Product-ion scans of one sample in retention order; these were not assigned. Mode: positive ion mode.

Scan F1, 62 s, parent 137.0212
128.017 [8], 120.000 [7], 116.967 [6], 116.933 [7],
116.005 [48], 115.000 [7], 111.046 [5], 110.993 [5],
110.016 [9], 109.000 [9], 107.995 [7], 107.000 [100],
106.904 [7], 101.859 [8], 100.012 [7], 99.984 [16],
97.994 [59], 90.008 [7], 89.980 [7]

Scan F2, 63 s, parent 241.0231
221.989 [6], 217.960 [5], 212.977 [7], 198.995 [6],
197.943 [6], 190.948 [6], 187.959 [5], 185.946 [7],
180.982 [20], 177.117 [6], 165.015 [9], 164.973 [12],
163.977 [12], 162.974 [100], 148.114 [6], 147.011 [8],
111.069 [5]

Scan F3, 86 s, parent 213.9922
177.006 [13], 176.007 [33], 158.052 [7], 155.116 [6],
147.003 [13], 146.030 [6], 146.007 [96], 143.085 [6],
137.999 [25], 137.001 [100], 135.051 [10], 134.980 [6],
132.929 [7], 125.093 [6], 118.003 [14], 116.004 [18],
109.000 [7], 107.992 [7], 106.999 [29], 101.021 [7],
97.993 [39], 44.992 [7]

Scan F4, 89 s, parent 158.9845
147.005 [12], 146.007 [25], 144.982 [6], 140.993 [6],
138.000 [13], 137.000 [74], 136.949 [8], 135.000 [6],
134.974 [7], 129.988 [8], 125.010 [14], 117.955 [6],
117.001 [6], 116.003 [40], 108.000 [16], 106.999 [100],
102.957 [7], 98.994 [21], 97.993 [85], 97.964 [8],
89.979 [10], 79.912 [7]

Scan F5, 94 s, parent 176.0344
163.994 [7], 149.052 [7], 147.009 [7], 146.005 [37],
137.997 [11], 137.001 [83], 134.949 [7], 132.001 [7],
127.008 [7], 125.008 [15], 116.997 [7], 116.035 [7],
116.005 [58], 109.995 [8], 108.994 [19], 107.995 [12],
107.000 [83], 101.003 [21], 99.993 [9], 98.991 [13],
97.994 [100], 74.879 [7]

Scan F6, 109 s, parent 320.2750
283.100 [7], 277.867 [6], 277.055 [6], 250.061 [6],
243.984 [6], 243.959 [8], 240.988 [68], 236.149 [6],
208.053 [9], 188.926 [6], 182.970 [6], 180.983 [33],
164.995 [8], 164.970 [10], 163.976 [19], 162.973 [100],
161.962 [7], 155.923 [6], 149.965 [6], 134.981 [7],
129.052 [7], 108.090 [7]

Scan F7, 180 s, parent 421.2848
419.241 [100], 418.140 [25], 404.229 [55], 403.208 [43],
402.167 [27], 388.226 [52], 386.144 [28], 375.139 [32],
361.158 [38], 356.206 [48], 345.174 [36], 342.062 [24],
334.169 [32], 305.167 [38], 301.089 [27], 293.090 [25],
288.136 [37], 282.109 [23], 277.145 [32], 271.068 [25],
177.095 [36], 143.030 [24]

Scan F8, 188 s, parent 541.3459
539.264 [22], 524.249 [23], 523.250 [27], 501.102 [19],
482.203 [53], 481.204 [100], 462.769 [18], 455.180 [24],
441.172 [52], 408.990 [19], 401.149 [22], 400.168 [40],
399.166 [23], 358.158 [17], 356.151 [15], 335.133 [16],
331.103 [32], 313.124 [18], 258.073 [17], 239.164 [16],
205.092 [15], 134.978 [19]

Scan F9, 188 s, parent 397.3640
395.412 [73], 395.275 [55], 395.187 [92], 378.123 [57],
358.124 [64], 323.004 [62], 287.125 [54], 264.089 [81],
235.098 [55], 231.135 [60], 215.136 [100], 197.095 [56],
193.020 [55], 191.043 [51], 187.113 [56], 171.027 [51],
170.022 [56], 169.078 [52], 149.098 [93], 145.118 [55],
144.091 [58], 140.148 [51]

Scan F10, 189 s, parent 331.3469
313.282 [8], 284.125 [7], 280.013 [7], 277.173 [8],
271.243 [19], 271.137 [7], 270.243 [100], 269.155 [6],
245.122 [7], 244.145 [6], 226.217 [6], 203.139 [6],
201.139 [7], 177.087 [7], 171.999 [6], 167.079 [7],
155.081 [9], 147.119 [7], 128.066 [7], 118.078 [7],
109.100 [10], 91.060 [6]

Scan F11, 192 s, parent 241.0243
239.160 [5], 239.133 [6], 223.134 [6], 210.090 [7],
203.979 [5], 198.995 [6], 197.126 [5], 183.160 [5],
182.985 [5], 180.983 [26], 178.967 [4], 176.986 [6],
172.080 [6], 169.014 [5], 164.968 [11], 163.975 [5],
162.973 [100], 162.052 [5], 155.064 [5], 136.035 [5],
118.949 [5], 112.922 [5]

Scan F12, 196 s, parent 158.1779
146.998 [7], 146.007 [53], 144.036 [9], 140.990 [9],
138.001 [10], 137.088 [9], 137.000 [40], 129.007 [11],
128.061 [11], 126.009 [9], 118.002 [8], 117.004 [9],
116.003 [75], 115.104 [8], 114.982 [8], 108.995 [8],
107.996 [10], 106.998 [100], 102.091 [15], 98.992 [33],
97.994 [82], 77.995 [11]

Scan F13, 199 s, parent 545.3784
543.273 [54], 527.278 [49], 526.288 [27], 525.336 [37],
447.388 [28], 443.188 [100], 441.167 [27], 401.211 [28],
401.143 [34], 389.171 [27], 344.654 [27], 332.098 [35],
331.100 [27], 265.069 [26], 259.079 [32], 258.066 [25],
219.068 [31], 201.107 [25], 201.038 [36], 185.042 [40],
184.038 [26], 171.053 [26]

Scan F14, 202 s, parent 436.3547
434.216 [8], 419.290 [10], 418.276 [36], 402.256 [13],
399.183 [10], 393.246 [12], 392.242 [12], 391.251 [46],
390.247 [100], 372.234 [41], 293.100 [9], 278.182 [8],
277.144 [8], 212.157 [8], 207.109 [9], 205.112 [8],
178.068 [13], 169.933 [9], 159.122 [8], 141.057 [9],
118.979 [10], 116.052 [9]

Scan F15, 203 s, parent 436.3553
433.257 [12], 418.276 [19], 417.200 [7], 397.691 [7],
392.242 [20], 391.246 [28], 390.247 [100], 387.682 [7],
373.240 [10], 372.234 [41], 361.287 [7], 352.019 [7],
345.160 [7], 286.208 [7], 207.115 [7], 179.081 [8],
166.080 [7], 161.028 [8], 152.053 [8], 133.103 [9],
112.029 [7], 97.007 [11]

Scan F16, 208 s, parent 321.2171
301.206 [8], 264.115 [7], 259.001 [16], 244.986 [7],
244.107 [7], 242.103 [7], 242.072 [7], 240.989 [38],
234.092 [8], 234.028 [10], 198.988 [7], 180.982 [19],
171.064 [7], 166.971 [7], 165.972 [9], 164.968 [10],
163.975 [14], 162.973 [100], 157.125 [9], 137.093 [8],
133.068 [8], 121.059 [7]

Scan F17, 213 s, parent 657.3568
654.386 [44], 633.129 [27], 597.224 [69], 584.237 [28],
570.248 [36], 569.225 [26], 541.227 [28], 540.224 [39],
539.226 [100], 534.228 [28], 527.218 [27], 525.225 [85],
520.196 [37], 519.506 [28], 511.236 [40], 508.242 [26],
496.242 [26], 383.124 [26], 347.205 [27], 347.164 [27],
301.100 [30], 276.009 [28]

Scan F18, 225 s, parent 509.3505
507.179 [69], 506.206 [68], 492.245 [71], 491.653 [80],
491.230 [94], 463.150 [83], 455.354 [100], 416.883 [68],
413.777 [80], 403.139 [74], 397.259 [74], 393.176 [72],
355.182 [74], 295.196 [85], 271.099 [98], 270.073 [71],
260.075 [69], 217.031 [77], 185.042 [68], 159.074 [68],
141.031 [66], 133.096 [68]

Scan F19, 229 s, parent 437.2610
415.694 [71], 414.186 [69], 408.820 [94], 398.183 [78],
394.179 [100], 393.219 [71], 375.060 [69], 362.230 [68],
358.173 [75], 356.161 [68], 350.155 [68], 325.140 [69],
318.080 [72], 307.731 [81], 304.893 [94], 263.142 [91],
245.125 [72], 189.125 [74], 150.080 [75], 148.021 [75],
141.970 [87], 119.088 [69]

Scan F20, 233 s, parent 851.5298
820.065 [7], 649.090 [7], 564.000 [7], 563.027 [7],
476.178 [7], 454.212 [8], 438.314 [7], 438.194 [23],
437.192 [100], 409.158 [7], 351.131 [7], 311.235 [7],
305.201 [7], 301.137 [7], 288.914 [6], 274.140 [7],
226.955 [7], 221.096 [9], 205.021 [9], 162.060 [10],
136.978 [8], 95.080 [7]

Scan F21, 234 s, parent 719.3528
717.255 [25], 684.385 [10], 663.196 [11], 632.238 [10],
620.240 [10], 598.201 [14], 597.223 [13], 587.196 [17],
576.680 [13], 567.313 [10], 567.259 [23], 542.284 [10],
533.253 [11], 524.238 [14], 437.191 [100], 408.325 [10],
333.202 [16], 306.172 [10], 295.100 [10], 293.059 [11],
265.232 [11], 201.121 [10]

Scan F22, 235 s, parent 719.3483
717.258 [59], 670.009 [25], 664.242 [27], 647.245 [28],
633.232 [40], 632.222 [100], 621.317 [23], 587.196 [59],
568.241 [30], 567.319 [23], 567.262 [26], 553.244 [28],
540.238 [33], 539.230 [67], 533.258 [32], 518.699 [25],
375.218 [23], 358.927 [24], 350.099 [30], 342.217 [25],
324.107 [24], 109.101 [42]

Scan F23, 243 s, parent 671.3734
669.211 [25], 611.250 [33], 593.228 [70], 584.263 [86],
569.227 [19], 556.474 [21], 554.250 [40], 553.247 [100],
551.235 [31], 538.207 [24], 536.229 [25], 535.237 [40],
526.250 [34], 525.254 [51], 521.272 [20], 511.229 [23],
343.125 [37], 301.003 [23], 293.175 [21], 282.132 [23],
265.135 [22], 165.094 [19]

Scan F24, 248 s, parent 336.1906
320.128 [13], 306.128 [14], 291.143 [44], 284.133 [20],
275.127 [8], 269.122 [13], 268.120 [100], 263.123 [8],
259.121 [5], 253.111 [8], 252.107 [18], 250.788 [5],
246.097 [5], 245.101 [20], 239.114 [7], 238.103 [15],
234.101 [5], 231.099 [8], 219.109 [5], 217.111 [5],
196.107 [5], 129.065 [5]

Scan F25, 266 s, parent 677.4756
675.365 [63], 675.267 [65], 674.288 [52], 640.687 [49],
618.354 [49], 575.195 [56], 539.193 [51], 535.784 [48],
515.621 [60], 515.317 [100], 469.704 [57], 452.242 [51],
428.099 [59], 406.301 [48], 403.199 [49], 361.957 [52],
348.088 [46], 315.182 [47], 311.262 [47], 224.095 [56],
217.158 [46], 209.079 [56]

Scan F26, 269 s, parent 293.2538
291.151 [65], 275.198 [100], 273.212 [84], 257.139 [47],
252.129 [44], 250.048 [34], 236.984 [38], 227.090 [41],
217.196 [42], 214.975 [45], 206.998 [38], 195.105 [34],
194.062 [35], 187.054 [38], 173.132 [43], 160.134 [64],
158.964 [51], 158.119 [45], 142.121 [41], 141.109 [41],
128.111 [38], 125.131 [38]

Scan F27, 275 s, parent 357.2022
343.093 [38], 337.148 [34], 332.194 [36], 327.124 [34],
315.181 [33], 314.187 [54], 313.181 [100], 285.798 [38],
283.119 [33], 282.109 [42], 282.019 [35], 251.119 [47],
228.986 [47], 227.102 [34], 220.934 [53], 198.133 [34],
185.806 [37], 162.979 [42], 152.053 [38], 112.994 [39],
101.005 [45], 95.047 [37]

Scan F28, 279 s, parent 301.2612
299.206 [48], 284.212 [51], 283.207 [90], 265.195 [96],
251.943 [32], 241.089 [32], 231.193 [33], 225.166 [34],
219.130 [43], 201.124 [100], 188.112 [34], 185.133 [36],
173.132 [52], 161.129 [34], 158.080 [35], 147.115 [60],
145.102 [80], 133.098 [38], 129.066 [74], 128.066 [33],
121.100 [50], 117.068 [42]

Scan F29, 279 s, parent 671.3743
637.680 [11], 629.095 [9], 601.244 [12], 595.253 [16],
585.267 [16], 584.263 [12], 560.077 [10], 554.246 [9],
552.216 [9], 539.234 [9], 529.218 [10], 519.203 [9],
409.284 [10], 376.149 [10], 358.146 [22], 357.256 [9],
357.145 [100], 344.777 [11], 311.191 [10], 297.221 [11],
264.963 [10], 217.164 [10]

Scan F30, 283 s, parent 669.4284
651.339 [7], 595.245 [5], 585.269 [7], 584.264 [17],
581.244 [7], 572.259 [5], 517.580 [6], 491.208 [5],
452.657 [7], 380.262 [5], 359.149 [8], 358.151 [14],
357.148 [100], 350.833 [5], 339.164 [8], 331.276 [6],
311.264 [7], 271.137 [6], 265.060 [5], 247.080 [7],
163.080 [5], 156.034 [6]

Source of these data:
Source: Cyanobacteria
Acquired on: maXis
Preparation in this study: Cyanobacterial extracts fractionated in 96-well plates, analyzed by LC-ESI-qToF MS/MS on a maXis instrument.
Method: LC-ESI-qToF MS/MS, maXis
Data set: Cyanobacteria
Repository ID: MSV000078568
